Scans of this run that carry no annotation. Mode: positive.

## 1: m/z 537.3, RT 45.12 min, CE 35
{"ms2": {"185.1": 26, "203.1": 100, "259.2": 100, "260.2": 3, "284.4": 3, "357.3": 2, "375.3": 66, "376.5": 4, "429.3": 6, "469.0": 3, "481.4": 4, "519.3": 12}}

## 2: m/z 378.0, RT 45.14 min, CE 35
{"ms2": {"310.0": 100}}

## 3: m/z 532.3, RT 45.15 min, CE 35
{"ms2": {"275.6": 21, "335.4": 40, "347.2": 30, "349.2": 21, "350.3": 21, "353.2": 100, "405.3": 37, "467.0": 34, "471.1": 32, "472.2": 55, "473.4": 62, "497.3": 96, "514.1": 41, "514.8": 38}}

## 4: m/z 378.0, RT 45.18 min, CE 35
{"ms2": {"309.9": 100}}

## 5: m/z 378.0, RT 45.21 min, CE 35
{"ms2": {"309.9": 100}}

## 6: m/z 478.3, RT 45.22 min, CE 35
{"ms2": {"337.3": 100, "460.2": 4}}

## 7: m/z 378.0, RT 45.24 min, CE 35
{"ms2": {"310.0": 100}}

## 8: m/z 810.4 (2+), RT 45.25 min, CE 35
{"ms2": {"666.0": 14, "680.0": 60, "722.6": 17, "736.5": 100, "788.0": 19, "792.8": 5, "793.5": 7, "994.5": 5, "1065.4": 9, "1066.5": 3, "1164.5": 20, "1165.5": 9, "1221.5": 9, "1222.7": 3}}

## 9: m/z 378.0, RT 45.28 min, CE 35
{"ms2": {"310.0": 100}}

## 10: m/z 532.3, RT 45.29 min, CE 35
{"ms2": {"243.3": 11, "261.2": 25, "335.2": 19, "353.2": 100, "369.3": 3, "405.1": 9, "473.1": 6, "478.9": 4, "490.7": 3, "497.3": 19, "504.4": 5, "512.3": 5, "514.3": 9, "515.2": 20}}

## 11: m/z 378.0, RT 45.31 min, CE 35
{"ms2": {"310.0": 100}}

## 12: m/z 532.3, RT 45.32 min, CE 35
{"ms2": {"243.3": 6, "261.2": 22, "333.4": 4, "335.3": 12, "350.4": 5, "353.4": 100, "354.3": 4, "423.2": 5, "472.1": 4, "473.2": 7, "497.0": 11, "514.3": 6, "514.9": 18, "520.5": 5}}

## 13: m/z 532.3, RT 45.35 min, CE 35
{"ms2": {"254.3": 6, "261.2": 28, "335.2": 14, "353.3": 100, "401.4": 7, "405.2": 15, "423.3": 9, "473.2": 11, "474.9": 8, "487.4": 7, "491.3": 7, "497.2": 39, "514.4": 14, "515.2": 20}}

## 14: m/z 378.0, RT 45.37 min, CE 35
{"ms2": {"309.9": 100}}

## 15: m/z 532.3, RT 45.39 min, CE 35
{"ms2": {"261.3": 16, "351.2": 14, "353.1": 100, "387.3": 17, "405.4": 19, "412.5": 8, "422.9": 14, "447.3": 12, "464.8": 7, "472.3": 7, "473.3": 15, "490.4": 7, "497.3": 38, "514.3": 25}}

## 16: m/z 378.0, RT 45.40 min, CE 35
{"ms2": {"310.0": 100}}

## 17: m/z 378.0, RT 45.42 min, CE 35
{"ms2": {"310.0": 100}}

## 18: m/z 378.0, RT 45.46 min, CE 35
{"ms2": {"310.0": 100}}

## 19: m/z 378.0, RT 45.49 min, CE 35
{"ms2": {"310.0": 100}}

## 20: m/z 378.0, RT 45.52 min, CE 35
{"ms2": {"309.9": 100}}

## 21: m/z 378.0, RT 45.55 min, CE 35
{"ms2": {"310.0": 100}}

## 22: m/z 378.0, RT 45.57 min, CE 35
{"ms2": {"309.9": 100}}

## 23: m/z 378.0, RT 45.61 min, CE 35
{"ms2": {"310.0": 100}}

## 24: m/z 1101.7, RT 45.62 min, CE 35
{"ms2": {"339.2": 4, "485.2": 15, "486.2": 7, "504.3": 5, "607.3": 9, "632.3": 4, "647.3": 32, "665.3": 100, "891.4": 7, "892.4": 7, "970.5": 5, "988.5": 4, "1043.4": 13, "1083.6": 31}}

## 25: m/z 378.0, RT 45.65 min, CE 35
{"ms2": {"310.0": 100}}

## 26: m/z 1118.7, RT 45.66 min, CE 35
{"ms2": {"390.0": 33, "487.2": 21, "715.4": 32, "735.3": 33, "838.0": 31, "843.4": 26, "845.2": 22, "891.0": 35, "930.6": 35, "953.4": 37, "1003.9": 29, "1059.5": 24, "1072.2": 35, "1100.5": 100}}

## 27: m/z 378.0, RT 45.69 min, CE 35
{"ms2": {"308.2": 2, "310.0": 100}}

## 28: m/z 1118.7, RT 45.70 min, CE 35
{"ms2": {"551.4": 28, "793.6": 74, "821.1": 54, "852.7": 29, "865.6": 42, "989.0": 47, "1020.0": 40, "1021.7": 41, "1032.3": 51, "1048.3": 45, "1058.9": 59, "1086.5": 78, "1091.7": 31, "1100.4": 100}}

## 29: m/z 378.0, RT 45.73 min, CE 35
{"ms2": {"293.2": 3, "308.2": 3, "310.0": 100}}

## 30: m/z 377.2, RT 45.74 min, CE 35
{"ms2": {"263.2": 4, "293.2": 29, "308.1": 63, "309.0": 100, "345.2": 6}}

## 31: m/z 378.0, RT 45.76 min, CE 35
{"ms2": {"293.2": 3, "308.2": 3, "310.0": 100}}

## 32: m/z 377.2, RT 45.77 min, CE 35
{"ms2": {"263.1": 4, "293.2": 24, "308.1": 57, "309.0": 100, "345.3": 5}}

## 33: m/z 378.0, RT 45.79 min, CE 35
{"ms2": {"293.2": 2, "308.2": 3, "310.0": 100}}

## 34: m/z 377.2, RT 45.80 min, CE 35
{"ms2": {"263.2": 3, "293.2": 21, "308.1": 54, "309.0": 100, "345.3": 5}}

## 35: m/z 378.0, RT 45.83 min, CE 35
{"ms2": {"310.0": 100}}

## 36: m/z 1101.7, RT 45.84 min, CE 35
{"ms2": {"339.3": 5, "391.3": 4, "485.3": 17, "486.3": 6, "504.3": 5, "607.4": 10, "647.4": 33, "665.3": 100, "834.3": 4, "891.4": 6, "892.5": 5, "988.5": 4, "1043.5": 20, "1083.6": 32}}

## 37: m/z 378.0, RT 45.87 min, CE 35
{"ms2": {"310.0": 100}}

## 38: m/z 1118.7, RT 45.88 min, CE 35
{"ms2": {"470.3": 30, "699.8": 60, "703.1": 100, "749.4": 45, "811.5": 39, "910.8": 38, "914.5": 45, "957.6": 46, "958.4": 30, "982.1": 76, "1049.7": 67, "1091.5": 36, "1100.4": 37, "1119.1": 98}}

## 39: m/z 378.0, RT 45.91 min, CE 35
{"ms2": {"310.0": 100}}

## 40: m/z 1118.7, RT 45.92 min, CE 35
{"ms2": {"593.6": 47, "763.8": 53, "862.4": 54, "929.6": 49, "931.6": 56, "939.3": 41, "956.7": 46, "998.2": 46, "1008.6": 79, "1058.6": 55, "1072.5": 74, "1082.4": 100, "1086.2": 42, "1101.5": 50}}

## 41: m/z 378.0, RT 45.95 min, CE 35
{"ms2": {"310.0": 100}}

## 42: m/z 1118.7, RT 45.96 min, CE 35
{"ms2": {"448.4": 39, "729.7": 43, "813.3": 44, "877.8": 49, "907.1": 36, "958.5": 45, "971.4": 38, "985.7": 26, "1047.9": 50, "1049.5": 28, "1089.9": 95, "1099.9": 100, "1100.7": 55, "1119.0": 32}}

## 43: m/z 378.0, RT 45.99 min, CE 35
{"ms2": {"310.0": 100}}

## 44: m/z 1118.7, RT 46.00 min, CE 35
{"ms2": {"485.8": 18, "527.1": 34, "542.2": 19, "845.3": 25, "1002.0": 24, "1014.0": 30, "1027.1": 21, "1049.8": 100, "1066.7": 18, "1086.5": 55, "1087.3": 62, "1100.4": 33, "1102.6": 39, "1118.6": 46}}

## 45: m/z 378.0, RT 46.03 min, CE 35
{"ms2": {"310.0": 100}}

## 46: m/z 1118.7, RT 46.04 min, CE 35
{"ms2": {"613.2": 36, "710.7": 32, "727.2": 29, "856.9": 100, "913.9": 51, "914.5": 30, "971.4": 76, "976.6": 26, "1006.5": 64, "1012.9": 67, "1057.6": 31, "1073.6": 77, "1074.3": 34, "1088.8": 66}}

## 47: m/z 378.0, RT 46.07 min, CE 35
{"ms2": {"310.0": 100}}

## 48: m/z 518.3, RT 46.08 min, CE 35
{"ms2": {"184.1": 100, "500.4": 58}}

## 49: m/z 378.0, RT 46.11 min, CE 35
{"ms2": {"310.0": 100}}

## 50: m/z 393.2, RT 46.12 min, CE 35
{"ms2": {"178.2": 11, "191.2": 12, "219.2": 100, "221.1": 69, "235.1": 13, "263.2": 22, "290.2": 11, "305.3": 87, "307.2": 17, "333.3": 26, "345.2": 72, "347.2": 45, "361.2": 65, "375.2": 33}}

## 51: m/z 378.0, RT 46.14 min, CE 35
{"ms2": {"310.0": 100}}

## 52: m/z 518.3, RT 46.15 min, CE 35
{"ms2": {"184.1": 100, "500.3": 59}}

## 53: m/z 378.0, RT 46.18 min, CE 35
{"ms2": {"310.0": 100}}

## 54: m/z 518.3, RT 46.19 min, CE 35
{"ms2": {"184.1": 100, "500.3": 55}}

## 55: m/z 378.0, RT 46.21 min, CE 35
{"ms2": {"310.0": 100}}

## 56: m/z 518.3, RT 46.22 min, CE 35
{"ms2": {"184.2": 100, "500.3": 55}}

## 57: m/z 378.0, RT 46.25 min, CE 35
{"ms2": {"310.0": 100}}

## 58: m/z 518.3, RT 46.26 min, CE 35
{"ms2": {"184.1": 100, "500.3": 62}}

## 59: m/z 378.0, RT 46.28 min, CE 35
{"ms2": {"310.0": 100}}

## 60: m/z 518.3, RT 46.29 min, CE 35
{"ms2": {"184.1": 100, "500.4": 59}}

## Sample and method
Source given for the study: Jatropha curcas
MS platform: LTQ-FT (Thermo Fisher Scientific)
Sample: tissue: leaf; isolate: KDRI2022_MSR1_SSP003; organism: Jatropha curcas
Data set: Jatropha curcas leaf metabolite analysis
